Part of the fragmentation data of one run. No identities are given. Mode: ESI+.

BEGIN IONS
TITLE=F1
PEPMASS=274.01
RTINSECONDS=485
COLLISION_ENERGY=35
233.05 100
255.71 93
246.88 89
232.28 51
201.82 41
245.82 39
227.97 38
230.88 36
203.33 33
230.02 29
256.45 25
258.18 19
216.24 18
163.09 18
229.13 17
189.32 16
217.21 16
264.55 16
247.88 15
218.12 15
250.83 14
215.25 13
262.87 13
191.28 13
252.06 11
273.93 11
147.14 10
243.96 9
END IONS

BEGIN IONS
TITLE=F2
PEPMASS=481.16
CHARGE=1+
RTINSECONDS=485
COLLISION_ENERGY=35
439.89 100
465.93 11
318.88 7
435.00 7
457.51 5
463.22 5
438.08 4
437.06 3
461.94 3
453.09 3
458.22 3
END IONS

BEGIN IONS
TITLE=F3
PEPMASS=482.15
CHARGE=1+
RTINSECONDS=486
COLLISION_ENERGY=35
440.85 100
435.75 24
440.04 24
466.91 21
452.83 13
437.75 11
467.72 9
438.75 7
463.91 5
303.21 5
397.07 4
474.39 4
367.86 4
455.07 4
458.64 4
320.80 3
449.44 3
457.40 3
451.13 3
453.66 3
436.84 2
317.03 2
464.79 2
425.08 2
END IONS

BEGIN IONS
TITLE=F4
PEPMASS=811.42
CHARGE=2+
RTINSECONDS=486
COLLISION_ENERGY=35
736.57 100
680.51 28
679.80 26
788.10 20
737.46 19
1164.53 17
666.05 14
1165.56 9
801.70 9
1065.49 8
723.14 7
722.37 7
793.38 6
1221.49 6
1222.56 5
789.17 4
727.70 4
994.43 3
1066.57 3
794.11 3
995.56 3
666.97 2
1166.62 2
308.20 2
681.43 2
END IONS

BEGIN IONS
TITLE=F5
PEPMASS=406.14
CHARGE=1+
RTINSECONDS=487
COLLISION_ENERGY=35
316.89 100
362.83 44
365.13 41
390.86 35
357.48 19
315.85 19
351.06 14
361.94 14
382.84 13
349.85 12
387.97 11
394.02 9
376.84 9
377.89 8
327.87 8
347.25 7
391.94 7
385.56 6
374.07 6
333.73 6
379.57 6
375.94 5
258.26 5
334.45 5
332.17 5
196.99 4
348.43 4
360.98 4
END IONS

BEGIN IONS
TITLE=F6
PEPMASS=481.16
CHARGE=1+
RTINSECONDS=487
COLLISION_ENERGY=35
439.92 100
465.96 9
434.87 7
463.26 6
456.65 4
457.75 3
318.86 3
450.83 3
468.81 3
455.50 2
466.82 2
END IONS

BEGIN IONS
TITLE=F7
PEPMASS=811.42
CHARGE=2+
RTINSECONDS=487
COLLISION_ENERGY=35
737.07 100
736.29 91
679.87 52
680.55 41
788.08 29
1164.59 26
666.08 21
1165.55 16
722.40 14
801.69 13
1065.46 13
723.13 12
793.23 11
1221.64 10
794.10 8
727.71 8
789.14 7
994.48 7
1222.67 7
728.57 6
1066.47 6
681.53 4
1166.55 4
308.21 4
456.22 4
995.54 4
538.17 3
667.16 3
END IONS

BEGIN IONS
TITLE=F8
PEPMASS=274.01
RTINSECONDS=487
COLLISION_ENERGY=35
255.45 100
232.96 47
231.08 45
230.07 45
245.96 43
228.00 40
246.91 40
256.44 33
232.05 30
273.78 23
217.10 20
248.05 20
149.20 19
189.18 18
201.16 18
203.06 15
233.83 14
191.09 14
211.96 14
253.61 14
266.52 12
171.33 12
163.22 11
249.30 10
200.09 9
109.15 9
238.36 9
177.14 8
END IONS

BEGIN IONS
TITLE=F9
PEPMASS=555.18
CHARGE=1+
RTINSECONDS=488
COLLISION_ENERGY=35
371.86 100
508.58 41
370.97 38
519.84 35
539.64 28
408.93 21
529.02 20
356.16 18
511.00 18
536.81 16
526.57 14
493.81 13
537.58 13
461.79 13
513.62 13
531.13 12
533.29 11
548.51 10
532.07 9
469.01 9
509.73 8
355.22 8
534.42 7
511.83 7
540.38 7
542.53 7
491.44 6
438.79 6
END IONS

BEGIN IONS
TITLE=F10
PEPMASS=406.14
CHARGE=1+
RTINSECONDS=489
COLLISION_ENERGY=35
316.90 100
380.00 24
390.94 23
360.78 22
316.08 18
398.57 13
365.04 12
378.71 11
349.35 11
382.77 10
361.95 10
369.98 10
362.80 9
391.71 9
385.93 8
376.75 8
318.93 8
309.23 8
332.16 8
387.74 8
405.93 7
393.93 7
382.04 7
330.59 6
367.93 6
223.27 5
380.92 5
198.15 5
END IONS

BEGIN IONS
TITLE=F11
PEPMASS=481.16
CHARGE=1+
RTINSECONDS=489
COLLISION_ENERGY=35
439.87 100
434.89 9
318.89 7
452.57 7
465.47 5
462.69 4
463.40 4
443.08 3
456.02 3
457.49 3
419.30 3
453.41 2
371.97 2
END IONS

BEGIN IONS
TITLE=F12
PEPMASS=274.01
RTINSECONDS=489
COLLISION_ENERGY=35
232.82 100
256.16 82
245.95 79
255.38 74
228.02 42
230.99 39
217.25 35
247.97 32
234.03 28
246.93 27
230.01 26
258.99 26
149.22 25
202.00 21
250.72 20
163.30 18
261.83 18
109.19 17
266.04 15
210.43 13
262.87 13
191.07 12
204.09 12
245.04 11
192.53 11
104.99 10
268.54 10
264.58 9
END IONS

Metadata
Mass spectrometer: LTQ-FT (Thermo Fisher Scientific)
Sample: a blank or control run
Dataset: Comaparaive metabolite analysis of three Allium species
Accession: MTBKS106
